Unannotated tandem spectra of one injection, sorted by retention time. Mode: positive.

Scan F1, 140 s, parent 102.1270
strong (>30%): 60.0481 102.1298
medium (5-30%): 58.0690 60.0848 74.0982
weak (<5%): 72.0846 84.0860

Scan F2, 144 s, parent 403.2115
strong (>30%): 403.2121
medium (5-30%): 321.2107 343.1790 343.2002

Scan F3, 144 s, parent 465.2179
strong (>30%): 220.1245 235.1444 237.1627 331.1357 331.1492 361.2121 465.2195
medium (5-30%): 119.0865 131.0757 197.0686 253.1612 281.1061 299.1169 405.2275

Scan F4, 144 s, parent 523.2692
strong (>30%): 403.2098 463.1396 523.2686
medium (5-30%): 463.1670

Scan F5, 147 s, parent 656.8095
strong (>30%): 583.2464 637.3030 639.3099
medium (5-30%): 527.1835 581.2397 582.2443 656.8088
weak (<5%): 337.0246 525.1763 526.1851 638.3009 648.2886 654.3308

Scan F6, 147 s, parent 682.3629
strong (>30%): 682.3607
medium (5-30%): 581.2415 637.3039
weak (<5%): 337.0267 393.0848 469.1177 525.1782

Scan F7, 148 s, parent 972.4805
strong (>30%): 637.3027
medium (5-30%): 581.2410 654.3297 972.4756
weak (<5%): 525.1761

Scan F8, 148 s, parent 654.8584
strong (>30%): 581.2413 637.3032 638.3093
medium (5-30%): 337.0241 393.0866 525.1793 582.2454
weak (<5%): 469.1170 526.1831

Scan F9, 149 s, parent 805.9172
strong (>30%): 581.2396 637.2990 656.2886 797.3975 805.9193
medium (5-30%): 337.0255 637.2682 797.4174
weak (<5%): 89.0626 311.2964 321.2079 506.3923 581.2647 659.2737

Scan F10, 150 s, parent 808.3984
strong (>30%): 184.0750 581.2473 637.3145 654.3304 659.2935 772.5369 790.5507 808.3942
medium (5-30%): 637.2781 650.4375 659.2465 754.5792 790.5220 791.4198

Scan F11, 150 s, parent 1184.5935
strong (>30%): 531.2742 1184.5900
medium (5-30%): 548.2993
weak (<5%): 119.0871 397.2029 411.1795 637.3069

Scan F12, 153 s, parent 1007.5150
strong (>30%): 637.3035 724.4077 1007.5161
medium (5-30%): 581.2414 654.3301 659.2856 682.3630 947.5031
weak (<5%): 88.1139 638.3092 695.3540 696.3691 717.2446 719.2410

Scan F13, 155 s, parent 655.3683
strong (>30%): 582.2452 638.3070
medium (5-30%): 525.1808 526.1837 581.2427 637.3055
weak (<5%): 337.0244 393.0871 394.0911 470.1219 639.3190

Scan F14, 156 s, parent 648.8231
strong (>30%): 525.1837 581.2426 637.3057 643.3094
medium (5-30%): 525.1420 581.2077 612.2715 631.4244 637.2720 640.3071 640.3309 642.3057 643.3390 648.8312

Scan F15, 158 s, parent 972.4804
strong (>30%): 637.3043
medium (5-30%): 581.2424 654.3313 972.4780
weak (<5%): 525.1796

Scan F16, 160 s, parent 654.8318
strong (>30%): 581.2424 637.3044
medium (5-30%): 525.1802 638.3096
weak (<5%): 337.0237 393.0862 469.1176 582.2446

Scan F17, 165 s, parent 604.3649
strong (>30%): 604.3621
medium (5-30%): 74.0983 309.2723 531.2769 587.4254
weak (<5%): 119.0870 135.0809 313.1584 544.0875 587.3495

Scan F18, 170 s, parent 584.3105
strong (>30%): 539.2554 584.3140
medium (5-30%): 159.0799 175.0137 231.0758 483.1905
weak (<5%): 107.0493 131.0509 131.0845 253.1173 373.0945

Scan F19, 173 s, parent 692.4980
strong (>30%): 675.4670 692.4937
medium (5-30%): 283.1745 309.2811
weak (<5%): 89.0601 133.0838 177.1115 577.5151 632.2408 647.4247

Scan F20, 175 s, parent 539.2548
strong (>30%): 539.2551
medium (5-30%): 131.0498 159.0822 175.0169 223.0631 231.0707 253.1239 281.0515 283.0492 357.0662 357.0787 373.0885 495.0030 520.9570

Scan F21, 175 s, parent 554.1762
strong (>30%): 355.0696 371.1010
medium (5-30%): 207.0318 223.0635 266.9989 281.0511 297.0809 537.1468 554.1766
weak (<5%): 73.0484 341.0164 429.0860 519.1330

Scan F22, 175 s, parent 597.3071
strong (>30%): 455.1360 597.3104
medium (5-30%): 59.0646 385.3478 455.1562 535.0106
weak (<5%): 492.9751 534.9714

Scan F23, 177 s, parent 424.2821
strong (>30%): 424.2832
medium (5-30%): 237.1490 239.1457 266.1470
weak (<5%): 96.9942 222.1153 265.1383 302.0327 319.9895 323.2218 364.0288 407.2397 407.3401 422.2722

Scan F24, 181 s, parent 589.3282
strong (>30%): 589.3213
medium (5-30%): 59.0631

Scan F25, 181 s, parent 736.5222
strong (>30%): 309.2778 719.4949 736.5139
weak (<5%): 133.0848 177.1122 327.1994 393.3008 481.3604

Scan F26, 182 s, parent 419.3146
strong (>30%): 149.0241 401.3442
medium (5-30%): 85.1038 127.1490
weak (<5%): 190.1743

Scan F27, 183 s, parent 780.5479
strong (>30%): 763.5238 780.5392
medium (5-30%): 637.3030 762.5002
weak (<5%): 143.1570 177.1104 309.2769 371.2289 496.1903 659.2716 720.4400 745.4965 763.2565 763.4417

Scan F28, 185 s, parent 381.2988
strong (>30%): 381.2996
medium (5-30%): 321.2248 323.2092 323.2223

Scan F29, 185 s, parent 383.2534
strong (>30%): 323.2253 383.2527
weak (<5%): 341.2361

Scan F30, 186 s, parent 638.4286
strong (>30%): 582.2415 638.4243
medium (5-30%): 59.0623 294.2026 470.1161 525.1724 526.1724 526.2015 581.2327 593.3600 621.3124
weak (<5%): 59.0692 363.1698 593.3331

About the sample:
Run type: pooled QC
Method: positive ion mode
Dataset: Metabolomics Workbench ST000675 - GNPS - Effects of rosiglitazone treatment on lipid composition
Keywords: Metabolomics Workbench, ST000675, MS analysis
